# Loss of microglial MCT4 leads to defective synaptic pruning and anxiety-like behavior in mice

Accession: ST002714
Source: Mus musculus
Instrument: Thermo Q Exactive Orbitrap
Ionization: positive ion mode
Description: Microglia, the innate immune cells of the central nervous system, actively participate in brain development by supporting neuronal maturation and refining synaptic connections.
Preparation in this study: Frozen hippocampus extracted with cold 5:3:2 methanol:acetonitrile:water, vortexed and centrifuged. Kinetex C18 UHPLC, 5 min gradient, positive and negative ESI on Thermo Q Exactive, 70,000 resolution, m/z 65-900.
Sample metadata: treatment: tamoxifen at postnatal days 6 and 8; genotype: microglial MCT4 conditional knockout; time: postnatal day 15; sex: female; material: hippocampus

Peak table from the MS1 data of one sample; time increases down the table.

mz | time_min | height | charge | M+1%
164.067 | 1.17 | 4.4e4 | - | -
194.022 | 1.17 | 3.9e4 | - | -
132.066 | 1.17 | 3.3e4 | - | -
83.517 | 1.18 | 9.1e4 | - | -
180.044 | 1.18 | 8.8e4 | - | -
112.520 | 1.18 | 6.0e4 | - | -
156.995 | 1.18 | 5.8e4 | - | -
103.532 | 1.18 | 5.5e4 | - | -
329.918 | 1.18 | 4.5e4 | - | -
100.051 | 1.18 | 4.0e4 | - | -
169.998 | 1.18 | 3.7e4 | - | -
153.011 | 1.18 | 3.6e4 | - | -
170.961 | 1.18 | 3.6e4 | - | -
253.008 | 1.18 | 3.5e4 | - | -
111.541 | 1.18 | 2.4e5 | - | -
131.011 | 1.18 | 3.8e4 | - | -
197.020 | 1.18 | 3.1e4 | - | -
87.092 | 1.18 | 3.0e4 | - | -
99.012 | 1.19 | 3.5e5 | - | -
339.904 | 1.19 | 1.1e5 | - | -
111.023 | 1.19 | 9.9e4 | - | -
154.980 | 1.19 | 5.0e4 | - | -
107.529 | 1.19 | 4.4e4 | - | -
213.185 | 1.19 | 4.2e4 | - | -
368.153 | 1.19 | 3.9e4 | - | -
168.010 | 1.19 | 3.7e4 | - | -
127.050 | 1.19 | 3.7e4 | - | -
231.084 | 1.20 | 8.1e4 | - | -
112.021 | 1.21 | 1.0e5 | - | -
110.025 | 1.21 | 9.6e4 | - | -
242.873 | 1.21 | 3.7e4 | - | -
131.979 | 1.21 | 2.8e4 | - | -
136.112 | 1.21 | 2.7e4 | - | -
110.016 | 1.21 | 1.8e5 | - | -
198.001 | 1.21 | 1.2e5 | - | -
118.065 | 1.21 | 3.7e4 | - | -
204.919 | 1.21 | 3.4e4 | - | -
182.962 | 1.21 | 3.2e4 | - | -
196.017 | 1.22 | 5.6e5 | - | -
148.019 | 1.22 | 4.3e5 | - | -
